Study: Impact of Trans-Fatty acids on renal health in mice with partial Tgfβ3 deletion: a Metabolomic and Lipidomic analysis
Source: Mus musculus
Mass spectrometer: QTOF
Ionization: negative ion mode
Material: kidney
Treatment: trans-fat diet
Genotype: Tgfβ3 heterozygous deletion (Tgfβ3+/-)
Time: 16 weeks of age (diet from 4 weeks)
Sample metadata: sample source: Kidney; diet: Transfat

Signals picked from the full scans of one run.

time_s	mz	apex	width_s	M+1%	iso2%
1692	385.981	1.2e3	300	-	-
1693	202.940	1.2e3	9	-	-
1694	324.887	1.2e3	92	-	-
1694	842.950	8.7e2	49	-	-
1696	688.950	2.8e3	551	-	-
1696	219.966	1.1e3	93	-	-
1696	228.964	9.7e2	28	-	-
1696	213.016	9.4e2	72	-	-
1698	173.871	1.6e3	183	-	-
1698	290.935	1.1e3	62	-	-
1699	134.960	1.0e3	8	-	-
1699	356.924	9.3e2	37	-	-
1700	147.011	9.4e2	18	-	-
1701	297.901	9.1e2	49	-	-
1701	1012.928	8.6e2	78	-	-
1702	104.996	1.1e3	45	-	-
1702	371.901	1.0e3	176	-	-
1702	229.916	8.9e2	9	-	-
1703	104.959	9.4e2	24	-	-
1704	340.203	9.5e2	107	-	-
1705	256.894	1.2e3	327	-	-
1705	1051.942	1.1e3	98	-	-
1705	424.912	8.9e2	27	-	-
1705	291.885	8.9e2	41	-	-
1706	374.955	1.2e3	66	-	-
1706	606.038	9.7e2	98	-	-
1706	139.891	9.6e2	68	-	-
1707	178.953	1.5e3	215	-	-
1707	179.903	9.3e2	67	-	-
1708	160.976	1.9e3	19	-	-
1708	182.898	1.0e3	93	-	-
1708	510.980	9.9e2	63	-	-
1708	1049.934	9.8e2	369	-	-
1709	180.914	1.6e3	20	-	-
1709	1024.950	8.6e2	23	-	-
1709	118.943	8.6e2	30	-	-
1710	165.041	1.1e3	44	-	-
1710	270.977	9.9e2	7	-	-
1710	157.931	8.9e2	24	-	-
1711	213.915	8.9e2	106	-	-
1713	507.876	9.4e2	28	-	-
1713	114.949	9.1e2	26	-	-
1713	188.932	9.0e2	14	-	-
1713	1165.985	8.8e2	136	-	-
1714	145.893	1.2e3	11	-	-
1714	236.930	8.7e2	5	-	-
1715	806.978	1.2e3	117	-	-
1716	254.986	1.0e3	205	-	-
1716	93.035	1.0e3	27	-	-
1716	225.900	1.0e3	17	-	-
1717	154.992	1.3e3	12	-	-
1717	216.937	8.7e2	9	-	-
1720	180.899	1.9e3	20	-	-
1721	174.997	1.0e3	21	-	-
1721	119.946	9.5e2	30	-	-
1721	704.977	8.8e2	54	-	-
1723	666.838	1.3e3	381	-	-
1723	1040.940	1.3e3	678	-	-
1723	178.977	1.3e3	22	-	-
1723	150.961	1.1e3	8	-	-
1723	270.979	8.9e2	6	-	-
1724	1024.937	1.1e3	38	-	-
1724	178.992	1.0e3	109	-	-
1725	160.977	2.2e3	7	-	-
1725	180.907	1.9e3	4	-	-
1725	204.956	1.3e3	32	-	-
1725	231.931	1.2e3	102	-	-
1725	295.986	9.8e2	5	-	-
1725	462.969	9.6e2	113	-	-
1726	388.874	1.4e3	542	-	-
1727	165.938	9.6e2	9	-	-
1728	94.919	1.4e3	72	-	-
1729	324.887	1.1e3	39	-	-
1729	236.928	1.1e3	44	-	-
1729	296.990	1.1e3	146	-	-
1729	163.926	1.1e3	105	-	-
1730	254.935	1.7e3	12	-	-
1730	122.932	1.3e3	422	-	-
1730	322.893	1.1e3	45	-	-
1730	263.870	9.0e2	24	-	-
1730	104.959	8.9e2	27	-	-
1731	162.839	1.7e3	68	-	-
1731	330.897	1.2e3	70	-	-
1731	272.960	9.5e2	57	-	-
1732	172.868	9.5e2	7	-	-
1733	221.025	8.7e2	18	-	-
1735	152.901	1.0e3	56	-	-
1735	143.937	1.0e3	83	-	-
1735	203.941	1.0e3	47	-	-
1736	204.941	2.1e3	151	-	-
1736	116.986	1.5e3	113	-	-
1736	204.956	1.4e3	10	-	-
1736	398.885	1.1e3	80	-	-
1736	233.940	9.8e2	10	-	-
1737	291.885	9.0e2	42	-	-
1739	160.990	2.6e3	10	-	-
1739	180.913	1.5e3	15	-	-
1739	166.924	1.3e3	366	-	-
1739	151.896	1.1e3	84	-	-
1741	220.979	1.5e3	28	-	-
1741	182.898	1.2e3	73	-	-
1742	105.014	1.1e3	88	-	-
1742	163.978	1.0e3	32	-	-
1742	308.907	9.0e2	15	-	-
1743	578.968	9.7e2	116	-	-
1744	160.977	2.5e3	10	-	-
1744	606.038	1.0e3	191	-	-
1744	227.967	8.8e2	37	-	-
1745	154.992	1.5e3	14	-	-
1745	474.977	1.1e3	87	-	-
1745	222.950	1.0e3	84	-	-
1745	228.964	1.0e3	45	-	-
1745	1050.938	8.8e2	108	-	-
1745	165.041	8.8e2	12	-	-
1746	411.880	8.8e2	57	-	-
1746	263.869	8.7e2	23	-	-
1747	160.985	2.6e3	21	-	-
1748	318.979	1.0e3	54	-	-
1749	327.184	9.2e2	12	-	-
1749	96.939	8.7e2	17	-	-
1751	160.990	2.5e3	9	-	-
1751	180.907	1.5e3	8	-	-
1752	188.933	9.0e2	10	-	-
1753	248.903	9.8e2	11	-	-
1753	165.041	9.2e2	25	-	-
1754	114.949	1.1e3	54	-	-
1754	310.961	9.9e2	30	-	-
1755	160.986	2.9e3	19	-	-
1755	136.863	1.7e3	302	-	-
1756	104.996	9.8e2	11	-	-
1756	134.961	8.8e2	43	-	-
1757	462.878	1.5e3	237	-	-
1759	1051.942	9.0e2	157	-	-
1760	177.957	1.9e3	558	-	-
1761	136.910	2.8e3	580	-	-
1761	180.906	1.6e3	7	-	-
1761	306.860	1.1e3	15	-	-
1761	780.822	9.3e2	76	-	-
1762	838.939	3.5e3	486	-	-
1762	154.992	1.3e3	6	-	-
1763	290.936	1.2e3	168	-	-
1763	370.002	1.1e3	294	-	-
1763	219.965	1.0e3	5	-	-
1763	728.810	9.1e2	127	-	-
1763	397.227	8.7e2	20	-	-
1764	191.948	3.0e3	553	-	-
1764	339.987	8.9e2	10	-	-
1765	308.908	9.5e2	17	-	-
1766	204.955	1.2e3	24	-	-
1767	119.946	1.3e3	27	-	-
1767	97.005	9.4e2	26	-	-
1767	734.825	8.9e2	57	-	-
1768	129.976	2.6e3	459	-	-
1769	726.964	8.8e2	96	-	-
1769	130.888	8.7e2	54	-	-
1770	307.856	2.8e3	705	-	-
1770	213.915	1.0e3	82	-	-
1771	160.989	2.8e3	11	-	-
1771	160.977	2.4e3	11	-	-
1771	188.947	1.3e3	127	-	-
1771	222.950	1.0e3	76	-	-
1771	94.919	9.8e2	4	-	-
1771	574.969	9.3e2	96	-	-
1772	93.035	9.4e2	64	-	-
1773	238.934	9.6e2	20	-	-
1773	200.940	9.2e2	42	-	-
1773	507.875	8.7e2	48	-	-
1774	70.999	1.9e3	24	-	-
1774	136.921	1.3e3	9	-	-
1774	512.968	1.2e3	219	-	-
1774	227.967	9.8e2	37	-	-
1774	139.891	8.8e2	13	-	-
1775	263.869	9.3e2	11	-	-
1776	375.844	1.1e3	147	-	-
1776	152.900	9.7e2	34	-	-
1776	424.911	9.1e2	142	-	-
1776	560.977	9.0e2	39	-	-
1778	131.969	1.1e3	162	-	-
1778	178.992	1.0e3	100	-	-
1778	264.999	9.9e2	41	-	-
1779	180.914	1.6e3	44	-	-
1779	422.971	1.0e3	164	-	-
1780	219.967	1.1e3	27	-	-
1780	200.941	1.0e3	8	-	-
1781	188.934	1.1e3	11	-	-
1781	1024.943	1.1e3	67	-	-
1781	842.949	8.8e2	117	-	-
1782	160.989	2.6e3	8	-	-
1782	160.977	2.2e3	8	-	-
1783	180.899	2.1e3	44	-	-
1783	236.928	1.1e3	13	-	-
1783	203.941	9.7e2	16	-	-
1785	628.963	9.6e2	31	-	-
1785	306.860	9.0e2	62	-	-
1788	262.860	1.5e3	384	-	-
1788	104.960	9.7e2	54	-	-
1788	379.156	9.3e2	13	-	-
1789	160.985	2.7e3	6	-	-
1789	398.885	1.3e3	69	-	-
1789	166.924	1.2e3	61	-	-
1790	217.952	9.7e2	20	-	-
1790	339.988	8.8e2	20	-	-
1791	352.855	3.3e3	705	-	-
1791	291.885	1.0e3	48	-	-
1792	154.991	1.5e3	19	-	-
1792	1047.937	1.3e3	570	-	-
1792	324.885	1.3e3	56	-	-
1792	225.897	1.0e3	46	-	-
1794	303.913	1.1e3	58	-	-
1795	411.880	1.0e3	27	-	-
1795	139.892	8.9e2	16	-	-
1797	355.029	1.6e3	190	-	-
1797	135.911	1.5e3	7	-	-
1797	229.915	8.8e2	21	-	-
1798	406.862	1.4e3	672	-	-
1798	178.977	1.3e3	61	-	-
1798	439.889	1.3e3	249	-	-
1798	981.940	9.3e2	99	-	-
1799	666.838	1.1e3	73	-	-
1799	269.131	9.8e2	100	-	-
1801	310.961	8.9e2	17	-	-
1802	458.001	2.1e3	181	-	-
1802	128.933	1.4e3	113	-	-
1802	1065.991	1.1e3	218	-	-
1802	134.988	1.0e3	129	-	-
1802	678.962	8.6e2	24	-	-
1803	272.960	8.9e2	61	-	-
1804	160.989	3.1e3	57	-	-
1804	119.946	9.1e2	11	-	-
1805	160.977	2.6e3	26	-	-
1806	163.978	9.0e2	45	-	-
1807	375.842	1.0e3	7	-	-
1807	165.041	9.2e2	40	-	-
1807	144.923	8.9e2	12	-	-
1808	204.944	1.7e3	26	-	-
1808	250.145	1.3e3	100	-	-
1808	174.996	1.0e3	37	-	-
1808	560.977	9.9e2	33	-	-
1809	93.035	9.3e2	30	-	-
1809	826.956	8.9e2	150	-	-
1810	130.888	9.5e2	119	-	-
1811	371.902	9.5e2	13	-	-
1812	163.926	1.0e3	131	-	-
1812	114.949	9.0e2	9	-	-
1813	188.948	1.3e3	31	-	-
1813	473.284	9.7e2	7	-	-
1813	754.974	9.0e2	113	-	-
1814	178.977	1.2e3	28	-	-
1815	180.900	1.7e3	19	-	-
1815	139.006	9.2e2	8	-	-
1815	318.980	8.6e2	31	-	-
1816	254.934	1.9e3	104	-	-
1816	266.151	1.0e3	198	-	-
1817	365.889	1.2e3	120	-	-
1817	213.016	8.9e2	14	-	-
1818	1052.943	9.0e2	11	-	-
1819	188.933	1.1e3	30	-	-
1820	128.878	2.4e3	519	-	-
1820	384.983	2.0e3	292	-	-
1820	151.896	1.1e3	81	-	-
1820	340.204	1.0e3	108	-	-
1821	165.979	9.6e2	16	-	-
1821	89.024	9.0e2	10	-	-
1823	228.964	9.4e2	124	-	-
1824	187.942	1.2e3	142	-	-
1825	578.968	1.0e3	75	-	-
1825	270.978	9.2e2	13	-	-
1826	592.836	1.2e3	479	-	-
1826	143.937	1.0e3	62	-	-
1826	147.940	9.9e2	174	-	-
1827	231.931	1.1e3	155	-	-
1827	308.908	9.8e2	67	-	-
1827	227.967	8.9e2	40	-	-
1828	938.932	3.1e3	332	-	-
1828	200.940	9.4e2	36	-	-
1829	160.976	2.3e3	14	-	-
1829	94.919	1.4e3	114	-	-
1829	204.956	1.1e3	15	-	-
1830	420.841	2.5e3	671	-	-
1830	398.884	1.0e3	43	-	-
1830	165.938	8.7e2	50	-	-
1831	95.952	1.1e3	37	-	-
1831	152.979	1.1e3	186	-	-
1831	340.984	9.9e2	8	-	-
1833	118.943	9.4e2	10	-	-
1833	375.844	9.2e2	35	-	-
1834	328.955	2.1e3	178	-	-
1835	180.914	1.6e3	15	-	-
1835	219.966	1.2e3	45	-	-
1836	180.899	1.9e3	17	-	-
1836	262.860	1.7e3	111	-	-
1836	438.969	9.9e2	43	-	-
1836	352.920	9.8e2	138	-	-
1836	225.897	9.1e2	29	-	-
1837	373.953	3.8e3	189	32	-
1837	488.830	1.1e3	134	-	-
1837	172.868	1.0e3	148	-	-
1837	233.944	9.6e2	29	-	-
1837	89.025	9.3e2	9	-	-
1838	258.983	1.2e3	31	-	-
1838	93.035	9.6e2	25	-	-
1838	981.939	8.7e2	13	-	-
1839	254.935	1.8e3	55	-	-
1839	104.959	1.1e3	49	-	-
1839	371.901	9.2e2	25	-	-
1840	294.990	1.8e3	307	-	-
1840	174.997	9.4e2	20	-	-
1841	299.934	1.4e3	300	-	-
1841	272.960	1.0e3	58	-	-
1842	293.987	1.1e3	336	-	-
1842	806.978	1.1e3	108	-	-
1843	372.901	1.5e3	553	-	-
1843	104.956	8.8e2	8	-	-
1844	329.029	1.6e3	200	-	-
1845	118.980	1.4e3	121	-	-
1845	166.924	1.2e3	50	-	-
1845	296.990	1.1e3	196	-	-
1846	180.914	1.5e3	22	-	-
1846	680.057	9.5e2	117	-	-
1847	1024.936	1.0e3	9	-	-
1847	119.946	1.0e3	58	-	-
1847	131.969	9.6e2	35	-	-
1848	269.131	1.1e3	63	-	-
1848	152.900	9.4e2	19	-	-
1849	254.933	1.6e3	8	-	-
1849	105.014	1.0e3	63	-	-
1849	1165.985	8.9e2	102	-	-
1850	134.988	9.5e2	27	-	-
1853	222.950	1.0e3	57	-	-
1853	339.988	1.0e3	6	-	-
1853	263.869	9.3e2	43	-	-
1853	201.891	9.2e2	18	-	-
1855	227.967	9.0e2	20	-	-
1856	129.937	1.1e3	92	-	-
1856	892.945	9.2e2	34	-	-
1857	188.943	1.1e3	10	-	-
1858	220.979	1.8e3	179	-	-
1858	532.018	1.4e3	305	-	-
1858	219.966	8.9e2	13	-	-
1859	521.991	1.0e3	187	-	-
1860	178.977	1.1e3	20	-	-
1860	188.946	1.1e3	7	-	-
1860	147.011	9.7e2	32	-	-
1860	1024.942	8.8e2	22	-	-
1860	118.943	8.7e2	29	-	-
1861	138.907	1.3e3	210	-	-
1861	152.897	9.1e2	7	-	-
1862	294.887	1.1e3	82	-	-
1863	449.970	9.4e2	50	-	-
1863	123.878	9.0e2	24	-	-
1864	180.908	1.8e3	19	-	-
1864	119.932	1.1e3	156	-	-
1865	375.951	2.1e3	188	-	-
1865	174.878	1.3e3	456	-	-
1865	322.891	1.2e3	22	-	-
1865	89.025	9.2e2	26	-	-
1866	203.941	1.2e3	72	-	-
1866	322.894	1.0e3	19	-	-
1867	166.994	2.8e3	246	-	-
1868	219.967	1.1e3	47	-	-
1869	393.172	1.8e3	576	-	-
1869	263.870	9.2e2	30	-	-
1870	143.937	1.2e3	77	-	-
1872	147.940	9.0e2	30	-	-
1873	122.932	1.1e3	56	-	-
1875	160.842	1.7e3	428	-	-
1875	250.145	8.8e2	34	-	-
1876	294.953	2.8e3	632	-	-
1876	211.917	1.8e3	503	-	-
1876	187.942	1.3e3	48	-	-
1876	690.964	8.8e2	89	-	-
1876	734.827	8.7e2	16	-	-
1877	174.996	9.9e2	9	-	-
1877	213.015	9.1e2	47	-	-
1877	1024.934	8.9e2	15	-	-
1877	213.916	8.8e2	53	-	-
1878	578.968	9.3e2	28	-	-
1879	117.000	2.5e3	697	-	-
1879	275.904	1.4e3	112	-	-
1879	180.914	1.3e3	5	-	-
1879	258.982	1.2e3	52	-	-
1879	522.968	9.8e2	47	-	-
1880	310.962	9.4e2	27	-	-
1880	207.920	8.8e2	16	-	-
1881	160.985	2.8e3	13	-	-
1881	188.933	1.3e3	14	-	-
1881	219.951	9.9e2	23	-	-
1882	166.924	1.2e3	49	-	-
1883	92.921	3.2e3	555	-	-
1883	104.996	1.1e3	29	-	-
1883	137.900	9.5e2	19	-	-
1883	472.968	9.5e2	97	-	-
1883	473.285	9.1e2	61	-	-
1883	265.971	8.6e2	13	-	-
1884	152.900	9.3e2	28	-	-
1885	338.874	2.5e3	695	-	-
1885	129.867	1.4e3	446	-	-
1885	170.871	1.3e3	188	-	-
1886	132.868	3.5e3	302	-	-
1886	306.860	1.0e3	42	-	-
